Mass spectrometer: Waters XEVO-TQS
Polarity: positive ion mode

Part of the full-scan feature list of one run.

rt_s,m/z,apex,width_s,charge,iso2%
76,195.164,1.6e6,14,-,-
77,216.797,2.6e6,14,-,-
77,139.223,1.8e6,17,-,-
77,282.723,1.8e6,8,-,-
77,120.470,1.7e6,13,-,-
78,138.839,3.1e6,17,-,-
79,181.082,2.6e6,77,-,-
79,191.579,2.4e6,76,-,-
79,191.451,2.3e6,29,-,-
79,161.369,2.2e6,25,-,-
79,194.908,2.1e6,14,-,-
79,110.869,2.0e6,14,-,-
79,134.039,1.9e6,15,-,-
79,161.817,1.9e6,10,-,-
79,115.797,1.8e6,10,-,-
79,178.650,1.5e6,4,-,-
80,257.057,2.0e6,38,-,-
80,111.253,2.0e6,15,-,-
80,173.786,1.9e6,8,-,-
80,219.294,1.8e6,13,-,-
80,217.757,1.7e6,11,-,-
81,173.914,3.1e6,7,-,-
81,118.934,2.7e6,75,-,-
81,256.929,2.6e6,53,-,-
81,120.982,2.3e6,29,-,-
81,160.153,2.1e6,41,-,-
81,146.968,1.7e6,6,-,-
81,139.671,1.6e6,6,-,-
82,109.141,3.0e6,10,-,-
82,108.821,2.7e6,9,-,-
82,142.999,2.7e6,56,-,-
82,109.205,2.7e6,8,-,-
82,108.885,2.6e6,7,-,-
82,180.506,2.3e6,10,-,-
82,173.594,2.0e6,13,-,-
82,108.501,1.6e6,5,-,-
83,109.013,2.4e6,10,-,-
83,109.077,2.3e6,6,-,-
83,109.269,2.2e6,7,-,-
83,174.106,1.8e6,23,-,-
83,110.549,1.7e6,9,-,-
83,161.497,1.7e6,28,-,-
83,164.121,1.7e6,11,-,-
83,173.082,1.2e6,8,-,-
84,180.698,3.3e6,70,-,-
84,142.679,3.3e6,17,-,-
84,108.757,3.0e6,5,-,-
84,108.949,2.6e6,6,-,-
84,143.127,2.1e6,13,-,-
84,142.487,2.0e6,5,-,-
84,173.530,1.9e6,12,-,-
84,160.217,1.4e6,12,-,-
85,108.693,2.9e6,11,-,-
85,161.945,2.8e6,69,-,-
85,173.658,2.7e6,29,-,-
85,183.963,2.1e6,6,-,-
85,274.850,1.6e6,10,-,-
85,139.927,1.4e6,11,-,-
86,161.625,3.2e6,36,-,-
86,162.329,3.1e6,5,-,-
86,176.154,3.0e6,166,-,-
86,218.333,3.0e6,37,-,-
86,159.577,2.5e6,21,-,-
86,175.386,2.5e6,43,-,-
86,161.689,2.0e6,14,-,-
87,160.345,2.3e6,35,-,-
87,110.613,2.0e6,33,-,-
87,115.925,1.8e6,6,-,-
88,203.164,2.5e6,74,-,-
88,121.622,2.0e6,38,-,-
88,61.329,1.9e6,16,-,-
88,183.835,1.7e6,6,-,-
89,122.006,2.6e6,39,-,-
89,75.282,2.4e6,38,-,-
89,149.336,2.0e6,16,-,-
89,118.549,2.0e6,4,-,-
89,178.202,1.6e6,8,-,-
89,191.323,1.5e6,9,-,-
90,142.743,1.9e6,10,-,-
90,139.543,1.9e6,9,-,-
90,178.586,1.7e6,7,-,-
90,125.078,1.4e6,7,-,-
90,140.183,1.3e6,10,-,-
91,177.882,2.3e6,11,-,-
91,118.678,2.1e6,27,-,-
91,216.541,1.9e6,9,-,-
91,119.190,1.6e6,8,-,-
92,120.406,2.0e6,9,-,-
92,133.271,1.9e6,10,-,-
92,150.424,1.7e6,6,-,-
92,98.324,1.6e6,6,-,-
93,184.091,2.7e6,25,-,-
93,120.534,2.2e6,11,-,-
93,140.055,2.0e6,12,-,-
93,194.716,1.7e6,4,-,-
93,256.353,1.4e6,6,-,-
94,191.515,2.5e6,100,-,-
94,278.370,2.2e6,23,-,-
94,202.396,1.7e6,12,-,-
94,300.580,1.4e6,6,-,-
